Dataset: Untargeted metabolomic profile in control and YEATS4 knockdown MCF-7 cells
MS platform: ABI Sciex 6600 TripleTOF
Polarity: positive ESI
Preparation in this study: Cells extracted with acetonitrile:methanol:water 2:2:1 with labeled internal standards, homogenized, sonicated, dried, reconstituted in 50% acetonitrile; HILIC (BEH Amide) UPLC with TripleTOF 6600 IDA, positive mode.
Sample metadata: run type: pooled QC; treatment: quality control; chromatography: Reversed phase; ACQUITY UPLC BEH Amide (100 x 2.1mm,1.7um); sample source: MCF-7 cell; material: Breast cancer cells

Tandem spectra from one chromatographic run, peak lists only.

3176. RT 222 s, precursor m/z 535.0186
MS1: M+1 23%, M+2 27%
[185.0951, 26]
[266.0927, 26]
[354.9422, 26]
[384.9512, 64]
[402.9501, 26]
[430.1932, 26]
[444.9771, 38]
[474.9909, 100]
[494.0770, 26]
[535.0239, 38]

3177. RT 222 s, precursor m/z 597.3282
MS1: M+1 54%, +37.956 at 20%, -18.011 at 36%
[127.1177, 17]
[155.0137, 17]
[178.8768, 17]
[184.0583, 17]
[196.9894, 17]
[266.8888, 17]
[281.3015, 33]
[337.2848, 100]
[355.3183, 33]
[474.9878, 33]

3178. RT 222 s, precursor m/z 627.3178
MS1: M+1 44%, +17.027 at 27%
[51.9754, 50]
[57.0713, 25]
[103.0082, 25]
[114.0886, 25]
[161.1377, 50]
[311.2540, 75]
[367.3258, 100]
[385.2877, 100]
[549.0077, 50]
[567.0238, 50]

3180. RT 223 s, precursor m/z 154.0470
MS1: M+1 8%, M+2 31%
[65.0417, 4]
[91.0557, 57]
[92.0630, 4]
[102.0533, 5]
[104.0549, 9]
[117.0604, 17]
[118.0692, 100]
[119.0761, 79]
[137.0277, 4]

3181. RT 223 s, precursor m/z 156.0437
[56.9662, 8]
[72.9388, 8]
[82.0541, 8]
[83.0642, 21]
[91.0557, 79]
[95.0617, 8]
[110.0760, 16]
[117.0650, 12]
[118.0661, 93]
[119.0761, 100]

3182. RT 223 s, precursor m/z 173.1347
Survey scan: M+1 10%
[41.0406, 7]
[42.0360, 36]
[43.0535, 12]
[44.0505, 18]
[59.0620, 7]
[69.0703, 27]
[71.0630, 9]
[73.0289, 9]
[86.0975, 100]
[127.1287, 11]

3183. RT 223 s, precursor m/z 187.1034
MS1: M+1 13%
[42.0369, 40]
[44.9420, 20]
[56.9683, 60]
[59.9739, 20]
[71.0654, 40]
[73.0289, 40]
[81.0414, 20]
[85.0329, 100]
[86.1015, 60]
[100.9913, 40]

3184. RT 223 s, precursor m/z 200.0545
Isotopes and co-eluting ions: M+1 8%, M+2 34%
[91.0571, 11]
[98.9790, 8]
[118.0692, 51]
[119.0777, 68]
[137.0195, 3]
[154.0476, 100]

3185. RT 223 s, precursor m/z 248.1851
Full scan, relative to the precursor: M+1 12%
[57.0713, 5]
[60.0827, 7]
[85.0316, 100]
[86.0337, 50]
[87.0351, 56]
[91.0584, 5]
[98.9762, 8]
[118.0676, 15]
[119.0761, 19]
[154.0476, 43]

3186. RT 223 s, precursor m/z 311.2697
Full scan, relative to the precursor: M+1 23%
[43.0544, 29]
[55.0552, 43]
[57.0681, 29]
[69.0703, 58]
[81.0692, 29]
[83.0872, 43]
[85.0303, 100]
[86.0337, 98]
[87.0364, 43]
[97.1046, 43]

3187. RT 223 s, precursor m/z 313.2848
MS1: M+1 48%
[43.0553, 100]
[55.0542, 67]
[57.0713, 100]
[69.0715, 67]
[71.0867, 100]
[72.0832, 33]
[81.0755, 33]
[85.1041, 67]
[91.0571, 67]
[95.0918, 67]

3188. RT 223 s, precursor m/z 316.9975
[119.0899, 12]
[147.0864, 34]
[154.9385, 12]
[156.9550, 15]
[184.9498, 87]
[198.9648, 100]
[210.9734, 15]
[226.9629, 83]
[244.9795, 19]
[256.9702, 15]

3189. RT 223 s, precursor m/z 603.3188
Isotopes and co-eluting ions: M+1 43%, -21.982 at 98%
[47.9841, 24]
[76.0634, 24]
[155.0155, 48]
[245.2347, 36]
[269.2380, 48]
[317.0678, 36]
[341.3206, 48]
[342.3184, 48]
[343.3254, 100]
[361.2985, 36]

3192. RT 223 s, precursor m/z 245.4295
[60.0816, 4]
[85.0316, 100]

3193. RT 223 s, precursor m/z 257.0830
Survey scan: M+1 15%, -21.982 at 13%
[54.9854, 6]
[57.0309, 10]
[85.0290, 100]
[98.9762, 19]
[112.9223, 6]
[144.1087, 6]
[152.0552, 6]
[153.0533, 6]
[154.9385, 16]
[185.0358, 10]

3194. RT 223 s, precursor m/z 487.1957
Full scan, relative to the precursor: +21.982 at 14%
[112.0533, 100]
[244.1004, 9]

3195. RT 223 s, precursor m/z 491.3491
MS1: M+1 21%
[85.0316, 7]
[112.0548, 100]
[187.1024, 7]
[244.1004, 12]
[246.1798, 75]
[431.0156, 5]

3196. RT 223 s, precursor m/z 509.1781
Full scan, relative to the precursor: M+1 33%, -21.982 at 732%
[134.0354, 21]
[266.0858, 100]

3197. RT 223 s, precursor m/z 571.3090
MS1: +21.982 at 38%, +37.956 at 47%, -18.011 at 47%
[67.0495, 4]
[97.1032, 7]
[121.1059, 7]
[125.0724, 4]
[134.0354, 7]
[183.9992, 4]
[237.2394, 4]
[266.0835, 21]
[311.2689, 100]
[328.2252, 7]

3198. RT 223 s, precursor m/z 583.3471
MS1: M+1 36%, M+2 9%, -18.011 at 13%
[71.0891, 8]
[85.1003, 6]
[97.1032, 8]
[155.0137, 80]
[267.2792, 15]
[317.0779, 16]
[341.3154, 100]
[421.2939, 17]
[429.3366, 16]
[565.3350, 9]

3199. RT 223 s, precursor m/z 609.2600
[71.0879, 20]
[83.0885, 20]
[112.0562, 20]
[155.0103, 40]
[267.2861, 20]
[341.3128, 100]
[367.3312, 30]
[421.2737, 30]
[429.1881, 40]
[565.3450, 30]

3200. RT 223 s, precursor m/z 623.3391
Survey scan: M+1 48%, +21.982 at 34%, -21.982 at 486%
[91.0571, 9]
[165.1153, 5]
[283.0272, 9]
[341.3180, 9]
[363.3047, 14]
[367.3393, 9]
[443.2771, 28]
[609.2451, 9]
[611.4150, 9]
[623.3363, 100]

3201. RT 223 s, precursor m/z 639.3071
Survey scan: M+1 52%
[40.0109, 16]
[116.1256, 16]
[135.1702, 16]
[155.0155, 32]
[169.1815, 16]
[362.2902, 48]
[373.0420, 48]
[459.2394, 100]
[477.2479, 32]
[623.3539, 80]

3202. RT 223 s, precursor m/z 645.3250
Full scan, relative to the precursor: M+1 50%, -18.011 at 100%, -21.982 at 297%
[91.0531, 20]
[171.1983, 20]
[177.1162, 20]
[198.8102, 20]
[207.1208, 20]
[219.1468, 20]
[293.2369, 40]
[373.0338, 40]
[465.2523, 60]
[639.3074, 100]

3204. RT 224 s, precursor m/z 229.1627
[56.9641, 10]
[69.0750, 10]
[70.0679, 61]
[86.1002, 100]
[100.9927, 10]
[115.0574, 10]
[116.0757, 49]
[128.9927, 10]
[146.9195, 10]
[183.1006, 20]

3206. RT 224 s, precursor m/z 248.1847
[60.0828, 6]
[85.0303, 76]
[86.0337, 42]
[87.0351, 46]
[95.0274, 4]
[112.0533, 100]
[146.1131, 4]

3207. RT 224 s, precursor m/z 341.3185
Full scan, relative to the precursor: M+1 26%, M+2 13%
[43.0535, 25]
[46.0635, 25]
[57.0745, 75]
[67.0403, 25]
[69.0715, 25]
[71.0915, 75]
[85.0290, 75]
[87.0325, 100]
[240.0053, 75]
[341.3207, 75]

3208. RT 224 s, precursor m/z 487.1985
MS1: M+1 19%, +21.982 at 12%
[112.0548, 100]
[244.1027, 7]

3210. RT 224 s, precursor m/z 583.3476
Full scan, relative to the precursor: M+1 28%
[95.0877, 6]
[155.0138, 91]
[249.2633, 6]
[266.0813, 19]
[267.2770, 22]
[317.0729, 18]
[341.3181, 100]
[421.2825, 16]
[429.3368, 11]
[565.3386, 10]

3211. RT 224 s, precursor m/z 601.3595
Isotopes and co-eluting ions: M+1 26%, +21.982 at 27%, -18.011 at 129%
[155.0138, 20]
[317.0754, 5]
[335.0895, 4]
[341.3207, 100]
[342.3185, 5]
[421.2853, 5]
[429.3455, 3]
[565.3352, 4]

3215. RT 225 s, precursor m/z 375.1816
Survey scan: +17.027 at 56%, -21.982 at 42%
[130.0579, 40]
[147.0592, 40]
[150.0568, 40]
[165.0738, 40]
[209.0915, 60]
[213.1181, 40]
[225.1142, 40]
[340.1430, 100]
[357.1672, 100]
[358.1666, 100]

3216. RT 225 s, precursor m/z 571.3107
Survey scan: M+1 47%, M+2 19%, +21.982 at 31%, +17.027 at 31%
[112.0518, 5]
[311.2690, 100]
[328.2355, 13]
[375.1813, 3]
[451.0037, 3]

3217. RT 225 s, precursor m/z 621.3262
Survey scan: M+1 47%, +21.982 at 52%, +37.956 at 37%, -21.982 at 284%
[121.1013, 9]
[155.0138, 12]
[203.1877, 9]
[269.2358, 15]
[287.2538, 19]
[311.2715, 9]
[335.0869, 15]
[361.2932, 42]
[441.2497, 15]
[621.3171, 100]

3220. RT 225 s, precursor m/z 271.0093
[56.9672, 20]
[98.9760, 9]
[100.9939, 75]
[128.9892, 100]
[134.0611, 15]
[149.0716, 12]
[150.0599, 15]
[152.0739, 95]
[176.1017, 20]
[219.0902, 12]

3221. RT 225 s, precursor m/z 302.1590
[42.0341, 9]
[59.0619, 100]
[70.0653, 8]
[112.0530, 41]

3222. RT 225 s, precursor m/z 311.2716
[43.0553, 40]
[55.0561, 60]
[57.0722, 40]
[59.0630, 80]
[67.0563, 100]
[69.0713, 60]
[81.0716, 60]
[83.0883, 40]
[95.0889, 40]
[112.0545, 80]

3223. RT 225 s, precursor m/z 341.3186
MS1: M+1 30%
[46.0653, 40]
[57.0701, 80]
[71.0854, 100]
[81.0703, 40]
[83.0871, 60]
[85.1079, 40]
[95.0861, 60]
[97.1058, 40]
[109.0989, 40]
[121.1072, 40]

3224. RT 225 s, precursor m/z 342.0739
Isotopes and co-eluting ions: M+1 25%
[98.9732, 12]
[110.9800, 12]
[112.0515, 50]
[126.9827, 12]
[150.0013, 43]
[168.0169, 18]
[168.9893, 12]
[210.0228, 100]
[210.9852, 18]
[240.9985, 23]

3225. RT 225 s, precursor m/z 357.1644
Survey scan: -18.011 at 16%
[72.0890, 5]
[112.0530, 100]
[114.0704, 10]
[168.0151, 5]
[184.9552, 5]
[186.9867, 5]
[210.0269, 5]
[222.0373, 8]
[256.9741, 5]

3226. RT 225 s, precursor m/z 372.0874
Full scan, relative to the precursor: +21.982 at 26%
[89.0604, 50]
[112.0501, 75]
[113.0535, 50]
[129.0578, 50]
[141.1026, 50]
[149.9979, 100]
[168.0115, 100]
[198.9823, 75]
[222.0310, 75]
[241.0007, 75]

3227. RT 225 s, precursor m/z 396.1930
[102.0588, 4]
[120.0825, 100]
[130.0528, 3]
[207.1224, 3]
[249.1318, 13]
[267.1431, 4]
[318.1592, 3]

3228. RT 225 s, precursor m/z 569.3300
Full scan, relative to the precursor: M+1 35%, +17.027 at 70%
[49.9587, 20]
[70.8983, 20]
[79.1108, 20]
[95.0889, 20]
[120.0856, 100]
[155.0152, 60]
[160.9394, 20]
[327.2984, 60]
[417.2556, 40]
[509.0320, 40]

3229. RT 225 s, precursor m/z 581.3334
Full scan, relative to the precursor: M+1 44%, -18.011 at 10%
[81.0703, 7]
[155.0117, 81]
[165.1709, 10]
[247.2499, 13]
[265.2629, 32]
[317.0747, 13]
[339.3003, 100]
[419.2733, 16]
[427.3172, 20]
[563.3240, 10]

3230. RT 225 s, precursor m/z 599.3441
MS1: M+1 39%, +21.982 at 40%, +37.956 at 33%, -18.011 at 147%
[155.0152, 13]
[265.2675, 9]
[317.0747, 7]
[335.0784, 6]
[339.2977, 100]
[340.3029, 7]
[419.2877, 6]
[427.3201, 7]
[563.3307, 7]
[581.3344, 6]

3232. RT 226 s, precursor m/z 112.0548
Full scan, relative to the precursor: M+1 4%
[40.0188, 5]
[42.0378, 7]
[43.0331, 3]
[52.0219, 8]
[67.0321, 22]
[68.0160, 33]
[69.0468, 32]
[94.0434, 29]
[95.0272, 100]
[112.0515, 17]

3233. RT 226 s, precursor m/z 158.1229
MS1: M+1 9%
[56.0502, 11]
[58.0671, 100]
[70.0689, 11]
[71.0736, 19]
[86.0987, 30]
[95.0258, 20]
[98.0999, 15]
[98.9802, 15]
[102.0559, 59]
[158.1224, 82]

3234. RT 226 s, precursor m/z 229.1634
[44.0523, 6]
[69.0702, 6]
[70.0653, 71]
[86.0974, 100]
[98.9760, 6]
[100.9939, 6]
[116.0724, 67]
[128.9908, 6]
[129.9887, 6]
[146.9208, 9]

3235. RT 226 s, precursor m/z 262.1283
[46.0663, 53]
[72.0806, 35]
[75.0579, 35]
[86.1000, 35]
[98.0720, 35]
[98.9788, 35]
[142.0390, 70]
[146.0601, 100]
[159.0941, 53]
[188.0721, 53]

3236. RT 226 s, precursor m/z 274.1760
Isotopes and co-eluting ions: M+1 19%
[43.0562, 9]
[44.0336, 9]
[47.0501, 9]
[60.0815, 46]
[71.0522, 28]
[72.0782, 9]
[85.0301, 100]
[110.9800, 28]
[144.1050, 28]
[145.0564, 18]

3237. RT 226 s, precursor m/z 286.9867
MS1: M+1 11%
[56.9672, 6]
[73.0864, 6]
[98.9760, 6]
[112.0515, 12]
[154.9364, 53]
[172.9511, 12]
[196.9495, 25]
[198.9624, 60]
[214.9619, 100]
[226.9667, 12]

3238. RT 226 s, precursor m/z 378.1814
[70.0677, 20]
[120.0825, 100]
[130.0560, 40]
[131.0564, 20]
[134.0334, 20]
[135.0425, 20]
[210.0269, 40]
[214.9496, 40]
[227.9629, 40]
[249.1274, 40]

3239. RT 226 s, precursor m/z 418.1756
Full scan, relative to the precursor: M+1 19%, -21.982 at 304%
[87.0349, 7]
[226.9709, 14]
[244.9702, 48]
[256.9786, 21]
[271.1132, 21]
[299.1110, 21]
[317.0046, 35]
[317.1222, 100]
[356.1790, 14]
[400.1612, 21]

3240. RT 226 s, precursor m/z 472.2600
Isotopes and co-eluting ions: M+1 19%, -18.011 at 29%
[65.9264, 10]
[86.0987, 10]
[101.0433, 10]
[112.0545, 100]
[116.0724, 20]
[229.1676, 51]
[244.0977, 58]
[244.9856, 20]
[294.2913, 51]
[317.1197, 20]

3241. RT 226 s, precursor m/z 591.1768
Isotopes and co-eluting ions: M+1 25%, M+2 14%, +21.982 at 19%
[79.9003, 7]
[112.0501, 100]
[113.0550, 14]
[221.1189, 14]
[313.2923, 14]
[314.2881, 28]
[348.0829, 14]
[394.2653, 14]
[556.2980, 14]
[591.1752, 14]

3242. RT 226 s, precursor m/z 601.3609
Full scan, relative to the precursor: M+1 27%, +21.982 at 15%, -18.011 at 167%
[155.0134, 26]
[267.2740, 4]
[317.0772, 5]
[335.0887, 4]
[341.3147, 100]
[342.3228, 6]
[421.2815, 15]
[429.3416, 5]
[480.9967, 4]
[565.3506, 4]

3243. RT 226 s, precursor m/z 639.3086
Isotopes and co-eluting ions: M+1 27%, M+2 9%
[109.1077, 3]
[112.0560, 16]
[244.1043, 13]
[341.3147, 40]
[342.3151, 10]
[421.3045, 6]
[429.3299, 6]
[459.2264, 6]
[503.3626, 6]
[639.3026, 100]

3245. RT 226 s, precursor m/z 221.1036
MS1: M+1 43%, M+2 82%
[56.0523, 67]
[61.0133, 100]
[74.0604, 67]
[99.0586, 33]
[101.0646, 33]
[104.0634, 33]
[107.0507, 33]
[110.0066, 33]
[130.0737, 33]
[158.0854, 67]

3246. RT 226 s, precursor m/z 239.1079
[54.9832, 3]
[56.0471, 3]
[61.0111, 3]
[71.9567, 3]
[81.0501, 3]
[82.0260, 3]
[95.0876, 3]
[98.9789, 100]
[137.9867, 6]
[152.0723, 6]

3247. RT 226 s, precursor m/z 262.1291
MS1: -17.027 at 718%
[46.0663, 100]
[72.0819, 50]
[95.0533, 50]
[98.0721, 75]
[98.9830, 75]
[101.0604, 50]
[115.0527, 50]
[118.0675, 50]
[142.0358, 50]
[146.0586, 75]

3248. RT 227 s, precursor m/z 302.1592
[42.0351, 6]
[59.0620, 100]
[70.0654, 14]
[85.0302, 5]
[112.0531, 43]

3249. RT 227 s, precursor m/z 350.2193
[59.0609, 100]
[70.0689, 25]
[97.0768, 25]
[98.9858, 25]
[112.0546, 50]
[138.0561, 50]
[147.0811, 50]
[148.0867, 75]
[253.0782, 50]
[277.9992, 50]

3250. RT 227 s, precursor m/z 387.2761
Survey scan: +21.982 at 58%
[59.0609, 67]
[70.0678, 33]
[72.0843, 100]
[76.9447, 33]
[112.0561, 33]
[136.0620, 33]
[143.1216, 67]
[171.1208, 100]
[217.1601, 67]
[278.9654, 67]

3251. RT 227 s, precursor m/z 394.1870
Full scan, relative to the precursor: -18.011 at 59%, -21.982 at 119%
[46.9153, 25]
[74.1040, 25]
[77.9155, 25]
[92.0305, 50]
[113.0625, 50]
[136.0620, 25]
[147.0845, 50]
[151.0895, 75]
[189.9968, 75]
[394.1903, 100]

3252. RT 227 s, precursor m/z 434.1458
[59.0598, 100]
[99.8715, 50]
[127.0557, 50]
[151.1016, 50]
[154.9646, 50]
[170.9315, 50]
[244.9506, 50]
[261.0637, 100]
[266.7782, 100]
[360.0996, 100]

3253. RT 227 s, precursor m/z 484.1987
[43.0175, 20]
[78.9984, 20]
[112.0531, 100]
[135.0018, 20]
[159.1013, 20]
[204.0918, 20]
[206.0420, 20]
[211.0364, 20]
[262.0251, 40]
[299.2668, 40]

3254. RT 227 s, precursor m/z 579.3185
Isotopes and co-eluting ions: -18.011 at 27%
[47.0280, 33]
[83.0833, 33]
[155.0153, 67]
[216.7709, 33]
[229.7532, 33]
[245.8665, 33]
[274.0858, 33]
[337.2947, 67]
[447.0185, 67]
[459.0100, 100]

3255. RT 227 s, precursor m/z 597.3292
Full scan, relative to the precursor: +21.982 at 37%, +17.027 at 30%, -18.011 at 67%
[106.0092, 25]
[179.8365, 25]
[238.0104, 25]
[263.2527, 25]
[317.0875, 25]
[337.2922, 100]
[339.2877, 25]
[353.9364, 25]
[354.1770, 25]
[378.1073, 25]

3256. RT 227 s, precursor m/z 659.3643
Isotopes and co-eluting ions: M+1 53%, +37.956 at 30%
[86.0414, 17]
[100.1231, 17]
[126.0612, 17]
[143.9280, 17]
[257.1546, 17]
[337.2870, 51]
[479.2081, 34]
[513.2009, 17]
[597.3321, 34]
[659.3607, 100]

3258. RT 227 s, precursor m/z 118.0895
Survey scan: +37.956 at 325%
[43.0193, 6]
[44.0178, 5]
[46.0444, 5]
[48.9310, 5]
[52.8953, 6]
[58.0661, 100]
[59.0728, 25]
[65.0405, 6]
[86.0805, 6]
[91.0583, 19]

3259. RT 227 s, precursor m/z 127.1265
[40.0615, 12]
[41.0405, 41]
[42.0341, 14]
[43.0295, 100]
[58.0682, 14]
[68.0509, 93]
[81.0438, 27]
[82.0527, 14]
[85.0794, 68]
[110.0656, 14]

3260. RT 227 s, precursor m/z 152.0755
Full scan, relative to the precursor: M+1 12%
[43.0295, 6]
[65.0439, 6]
[92.0521, 9]
[106.0671, 39]
[107.0740, 100]
[108.0871, 9]
[110.0420, 9]
[134.0677, 15]
[135.0361, 30]
[152.0741, 30]

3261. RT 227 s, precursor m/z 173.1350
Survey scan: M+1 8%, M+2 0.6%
[41.0396, 9]
[42.0351, 31]
[44.0495, 16]
[45.0334, 6]
[59.0609, 24]
[69.0714, 71]
[71.0630, 4]
[73.0660, 8]
[86.0974, 100]
[127.1270, 18]

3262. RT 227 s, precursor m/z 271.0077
[56.9640, 21]
[69.0702, 14]
[86.0987, 34]
[100.9940, 100]
[128.9877, 80]
[134.0612, 32]
[150.0617, 14]
[152.0741, 58]
[176.1000, 17]
[219.0883, 21]

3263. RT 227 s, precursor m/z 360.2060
[70.0666, 100]
[98.0596, 40]
[100.9954, 40]
[120.0810, 40]
[126.0581, 40]
[128.9925, 80]
[210.9833, 60]
[213.1301, 100]
[228.9955, 80]
[256.9721, 80]

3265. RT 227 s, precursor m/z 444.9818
[146.0042, 25]
[147.0658, 25]
[182.2266, 25]
[183.8427, 25]
[198.9606, 50]
[214.9621, 50]
[226.9627, 50]
[312.9394, 100]
[354.9418, 50]
[384.9507, 100]

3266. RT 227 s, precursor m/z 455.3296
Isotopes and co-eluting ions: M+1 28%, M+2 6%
[69.0726, 15]
[88.0224, 15]
[93.0390, 15]
[95.0890, 15]
[116.0316, 15]
[134.0433, 44]
[173.0585, 15]
[191.0734, 29]
[294.2819, 100]
[322.2889, 29]

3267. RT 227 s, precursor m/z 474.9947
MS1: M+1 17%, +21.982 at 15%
[60.9858, 67]
[74.0725, 33]
[85.1014, 33]
[110.8869, 33]
[112.0338, 33]
[342.9527, 100]
[360.0996, 67]
[360.9428, 67]
[384.9535, 67]
[414.9568, 100]

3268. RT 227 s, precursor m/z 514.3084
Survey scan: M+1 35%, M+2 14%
[42.9972, 25]
[58.9961, 25]
[65.0031, 25]
[86.0974, 75]
[112.0517, 50]
[155.0941, 100]
[268.1780, 50]
[339.2488, 75]
[367.2581, 75]
[514.3063, 75]

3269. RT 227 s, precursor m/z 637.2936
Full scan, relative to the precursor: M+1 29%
[115.9332, 11]
[196.7900, 11]
[203.1393, 11]
[227.1765, 11]
[322.1577, 23]
[325.1614, 23]
[435.2444, 23]
[457.2293, 56]
[548.3420, 23]
[637.2970, 100]

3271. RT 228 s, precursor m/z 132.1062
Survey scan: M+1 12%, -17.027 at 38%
[40.0535, 43]
[41.0388, 43]
[41.9986, 43]
[43.0313, 43]
[44.0505, 50]
[52.9014, 50]
[57.9901, 50]
[62.9316, 100]
[82.9182, 50]
[115.0543, 50]

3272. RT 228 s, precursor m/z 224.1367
[57.0712, 33]
[75.0543, 33]
[84.9641, 33]
[87.0481, 33]
[100.9700, 67]
[107.0769, 67]
[132.0834, 67]
[136.0587, 67]
[166.0935, 67]
[206.1248, 100]

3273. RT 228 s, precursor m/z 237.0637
[43.0194, 6]
[46.0654, 6]
[56.0566, 12]
[57.0744, 6]
[59.0501, 6]
[84.0456, 96]
[107.0595, 12]
[125.0739, 100]
[126.0219, 18]
[136.0309, 12]

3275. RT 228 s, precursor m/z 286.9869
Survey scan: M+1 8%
[59.0620, 9]
[98.9789, 9]
[112.9237, 13]
[120.0857, 13]
[123.1216, 9]
[136.0637, 9]
[154.9366, 44]
[196.9518, 17]
[198.9686, 46]
[214.9601, 100]

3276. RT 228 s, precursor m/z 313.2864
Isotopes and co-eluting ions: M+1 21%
[43.0535, 33]
[45.0457, 33]
[57.0691, 100]
[76.9188, 33]
[81.0742, 33]
[91.0543, 100]
[95.0890, 33]
[154.9384, 67]
[198.9627, 67]
[199.9849, 67]

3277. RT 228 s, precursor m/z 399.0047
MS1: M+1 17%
[83.0539, 23]
[194.9295, 23]
[226.9606, 31]
[236.9363, 23]
[238.9589, 16]
[244.9749, 23]
[266.9528, 100]
[308.9744, 23]
[316.9925, 74]
[338.9772, 39]

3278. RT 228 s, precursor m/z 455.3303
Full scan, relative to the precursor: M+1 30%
[62.9606, 9]
[69.0749, 18]
[83.0885, 9]
[134.0483, 36]
[145.0633, 18]
[247.2524, 18]
[265.2632, 27]
[294.2917, 100]
[316.9975, 18]
[322.2890, 36]

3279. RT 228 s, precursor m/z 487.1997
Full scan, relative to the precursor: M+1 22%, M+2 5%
[112.0517, 100]
[244.0958, 9]

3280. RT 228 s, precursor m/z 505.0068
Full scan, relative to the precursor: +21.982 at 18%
[111.0483, 8]
[112.0547, 100]
[285.7500, 16]
[312.9370, 16]
[354.9499, 62]
[372.9684, 16]
[384.9592, 39]
[426.9924, 16]
[444.9827, 71]
[462.9872, 23]

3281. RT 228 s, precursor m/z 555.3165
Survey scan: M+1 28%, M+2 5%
[85.1028, 6]
[95.0863, 6]
[98.9901, 6]
[109.0330, 9]
[155.0136, 100]
[239.2457, 28]
[313.2852, 90]
[317.0701, 20]
[393.2591, 17]
[401.3011, 9]

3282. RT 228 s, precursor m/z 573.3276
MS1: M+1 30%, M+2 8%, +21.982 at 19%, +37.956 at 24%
[98.9873, 3]
[155.0154, 17]
[239.2414, 6]
[313.2827, 100]
[314.2835, 6]
[317.0726, 5]
[335.0891, 6]
[393.2563, 6]
[394.2602, 5]
[537.3047, 6]

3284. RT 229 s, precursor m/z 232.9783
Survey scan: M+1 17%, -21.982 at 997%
[69.0703, 33]
[85.0354, 33]
[86.0975, 100]
[88.9359, 33]
[95.0616, 33]
[127.9937, 33]
[129.0388, 33]
[132.0770, 33]
[162.0952, 33]
[174.9624, 33]

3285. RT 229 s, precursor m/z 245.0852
[70.0678, 12]
[80.0537, 14]
[85.0108, 17]
[102.0376, 20]
[102.9696, 12]
[112.0532, 100]
[113.0596, 63]
[114.0390, 31]
[142.0342, 45]
[154.9384, 12]

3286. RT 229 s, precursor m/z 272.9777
[42.0032, 33]
[70.0654, 67]
[86.0792, 33]
[95.0273, 33]
[98.9789, 100]
[112.0547, 67]
[142.0342, 67]
[163.0862, 67]
[200.9818, 67]
[221.0878, 67]

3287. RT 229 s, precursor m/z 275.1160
[56.0481, 29]
[70.0666, 100]
[98.9775, 59]
[104.0591, 44]
[116.0741, 74]
[125.0739, 29]
[143.0829, 29]
[156.9549, 29]
[163.9758, 29]
[184.9497, 44]

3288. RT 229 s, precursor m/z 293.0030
[42.9291, 33]
[59.0490, 33]
[69.0539, 33]
[70.0690, 67]
[98.9789, 67]
[116.0725, 33]
[122.0744, 33]
[135.0051, 100]
[160.9521, 100]
[211.8335, 33]

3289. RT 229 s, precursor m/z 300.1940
[56.9672, 33]
[81.9968, 67]
[95.0904, 67]
[97.0713, 67]
[98.9761, 67]
[140.9760, 67]
[150.9687, 67]
[196.9458, 67]
[214.9560, 100]
[259.0399, 67]

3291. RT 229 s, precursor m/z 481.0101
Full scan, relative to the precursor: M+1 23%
[57.9163, 33]
[173.1306, 67]
[177.1909, 33]
[194.7725, 33]
[210.9059, 33]
[227.8571, 33]
[256.9789, 67]
[308.9719, 100]
[360.9670, 100]
[384.9564, 67]

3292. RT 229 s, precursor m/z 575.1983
[114.8584, 14]
[116.0998, 14]
[118.9917, 14]
[195.9177, 14]
[208.1271, 14]
[283.8787, 14]
[313.2877, 27]
[315.2883, 41]
[515.2344, 27]
[575.1979, 100]

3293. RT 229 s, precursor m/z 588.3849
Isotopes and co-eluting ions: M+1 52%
[155.0171, 20]
[216.1052, 10]
[311.2686, 100]
[315.2933, 10]
[335.0840, 10]
[354.2909, 10]
[399.2935, 10]
[535.2966, 15]
[553.3459, 10]
[570.3714, 10]

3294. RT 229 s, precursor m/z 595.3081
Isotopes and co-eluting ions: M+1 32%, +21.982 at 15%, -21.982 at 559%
[59.0631, 9]
[72.9520, 5]
[265.0275, 9]
[283.0340, 9]
[311.2711, 14]
[415.2433, 18]
[474.9813, 18]
[493.0026, 9]
[535.2999, 9]
[595.3041, 100]
